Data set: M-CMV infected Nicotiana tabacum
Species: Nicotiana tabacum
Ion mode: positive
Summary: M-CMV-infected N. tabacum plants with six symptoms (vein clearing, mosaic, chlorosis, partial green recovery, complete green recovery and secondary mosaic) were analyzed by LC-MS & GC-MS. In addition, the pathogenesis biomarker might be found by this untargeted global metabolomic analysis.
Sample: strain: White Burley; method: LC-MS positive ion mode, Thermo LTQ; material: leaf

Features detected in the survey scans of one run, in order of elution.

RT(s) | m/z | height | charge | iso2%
311 | 635.3 | 8.6e3 | - | -
311 | 328.2 | 4.5e4 | - | -
311 | 668.4 | 3.7e4 | - | -
311 | 286.4 | 3.5e4 | - | -
311 | 413.3 | 2.9e4 | - | -
311 | 245.2 | 2.8e4 | - | -
311 | 773.8 | 2.5e4 | 1 | -
311 | 904.3 | 1.7e4 | 1 | -
311 | 623.5 | 1.3e4 | - | -
311 | 284.3 | 1.2e4 | - | -
311 | 802.8 | 1.1e4 | - | -
311 | 745.9 | 1.0e4 | - | -
311 | 767.5 | 1.0e4 | - | -
311 | 579.3 | 9.9e3 | - | -
311 | 738.4 | 9.5e3 | - | -
311 | 571.6 | 8.8e3 | - | -
311 | 913.9 | 8.6e3 | - | -
311 | 699.6 | 4.8e4 | - | -
311 | 243.4 | 3.5e4 | - | -
311 | 409.4 | 3.1e4 | 1 | -
311 | 387.4 | 2.4e4 | - | -
311 | 716.4 | 2.0e4 | 1 | -
311 | 731.3 | 1.2e4 | - | -
311 | 635.7 | 1.1e4 | 1 | -
311 | 238.3 | 1.0e4 | - | -
311 | 793.3 | 8.5e3 | - | -
312 | 721.7 | 3.0e4 | 1 | -
312 | 464.3 | 3.0e4 | - | -
312 | 404.3 | 2.4e4 | - | -
312 | 469.5 | 2.1e4 | - | -
312 | 529.6 | 2.0e4 | - | -
312 | 241.3 | 1.5e4 | - | -
312 | 246.2 | 1.4e4 | - | -
312 | 932.0 | 9.3e3 | - | -
312 | 375.4 | 5.0e4 | - | -
312 | 310.3 | 4.6e4 | - | -
312 | 489.5 | 3.5e4 | 1 | -
312 | 249.3 | 2.6e4 | - | -
312 | 881.3 | 2.1e4 | - | -
312 | 879.6 | 1.7e4 | - | -
